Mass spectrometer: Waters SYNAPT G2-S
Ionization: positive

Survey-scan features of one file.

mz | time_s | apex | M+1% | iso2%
332.094 | 46 | 1.5e3 | - | -
241.031 | 46 | 1.2e3 | - | -
142.939 | 51 | 2.4e3 | - | -
258.980 | 51 | 2.2e3 | - | -
378.930 | 51 | 1.9e3 | - | -
175.108 | 51 | 1.4e3 | - | -
248.112 | 51 | 1.2e3 | - | -
219.048 | 51 | 1.0e3 | - | -
155.045 | 51 | 8.5e2 | - | -
353.084 | 54 | 2.7e3 | - | -
142.086 | 54 | 2.7e3 | - | -
325.053 | 54 | 2.1e3 | - | -
481.935 | 54 | 2.0e3 | - | -
154.061 | 54 | 1.6e3 | - | -
199.022 | 54 | 1.4e3 | - | -
261.988 | 54 | 1.4e3 | - | -
169.060 | 54 | 1.2e3 | - | -
302.085 | 54 | 1.2e3 | - | -
224.053 | 54 | 9.1e2 | - | -
198.037 | 54 | 8.9e2 | - | -
124.076 | 54 | 7.5e2 | - | -
283.124 | 54 | 6.1e2 | - | -
469.105 | 59 | 2.6e3 | - | -
124.050 | 59 | 2.2e3 | - | -
136.015 | 59 | 2.0e3 | - | -
248.149 | 59 | 2.0e3 | - | -
404.998 | 59 | 1.7e3 | - | -
173.961 | 59 | 1.5e3 | - | -
110.060 | 59 | 1.3e3 | - | -
220.118 | 59 | 1.3e3 | - | -
127.087 | 59 | 1.2e3 | - | -
299.933 | 59 | 1.2e3 | - | -
145.966 | 59 | 1.1e3 | - | -
385.190 | 59 | 1.0e3 | - | -
223.937 | 59 | 1.0e3 | - | -
172.041 | 59 | 8.7e2 | - | -
199.961 | 59 | 8.6e2 | - | -
131.951 | 59 | 5.6e2 | - | -
155.951 | 59 | 5.1e2 | - | -
215.139 | 63 | 2.7e3 | - | -
184.097 | 63 | 2.3e3 | - | -
184.059 | 63 | 2.0e3 | - | -
197.006 | 63 | 1.9e3 | - | -
224.067 | 63 | 1.7e3 | - | -
222.073 | 63 | 1.6e3 | - | -
366.040 | 63 | 1.3e3 | - | -
124.991 | 63 | 1.2e3 | - | -
186.992 | 63 | 7.7e2 | - | -
357.104 | 66 | 2.8e3 | 27 | -
199.108 | 66 | 2.2e3 | - | -
213.123 | 66 | 2.0e3 | - | -
181.098 | 66 | 1.6e3 | - | -
194.079 | 66 | 1.3e3 | - | -
194.043 | 66 | 1.2e3 | - | -
339.094 | 66 | 9.3e2 | - | -
275.123 | 66 | 8.2e2 | - | -
168.981 | 66 | 7.5e2 | - | -
163.087 | 66 | 7.0e2 | - | -
245.098 | 66 | 6.0e2 | - | -
193.930 | 66 | 4.8e2 | - | -
129.971 | 66 | 3.6e2 | - | -
195.087 | 66 | 3.4e2 | - | -
274.104 | 71 | 2.4e3 | - | -
121.065 | 71 | 2.2e3 | - | -
288.119 | 71 | 1.7e3 | - | -
310.101 | 71 | 1.4e3 | - | -
267.078 | 71 | 1.3e3 | - | -
143.034 | 71 | 1.2e3 | - | -
442.107 | 71 | 9.2e2 | - | -
229.032 | 71 | 9.0e2 | - | -
280.095 | 71 | 7.1e2 | - | -
281.076 | 71 | 6.4e2 | - | -
142.122 | 71 | 5.5e2 | - | -
395.081 | 71 | 4.7e2 | - | -
225.086 | 71 | 4.2e2 | - | -
136.931 | 74 | 2.6e3 | - | -
142.098 | 74 | 1.6e3 | - | -
341.047 | 74 | 1.6e3 | - | -
169.098 | 74 | 1.5e3 | - | -
185.067 | 74 | 1.2e3 | - | -
167.032 | 74 | 1.2e3 | - | -
198.074 | 74 | 1.1e3 | - | -
150.055 | 79 | 2.8e3 | - | -
180.981 | 79 | 1.5e3 | - | -
104.071 | 79 | 1.5e3 | - | -
196.097 | 79 | 1.2e3 | - | -
304.022 | 79 | 8.5e2 | - | -
153.911 | 79 | 5.4e2 | - | -
197.078 | 79 | 5.3e2 | - | -
199.059 | 82 | 1.4e3 | - | -
185.092 | 82 | 9.0e2 | - | -
191.940 | 82 | 8.3e2 | - | -
234.042 | 82 | 6.6e2 | - | -
215.972 | 82 | 4.5e2 | - | -
343.063 | 87 | 2.8e3 | - | -
187.058 | 87 | 1.8e3 | - | -
145.050 | 87 | 1.7e3 | - | -
189.043 | 87 | 1.6e3 | - | -
108.044 | 87 | 1.4e3 | - | -
136.049 | 87 | 1.3e3 | - | -
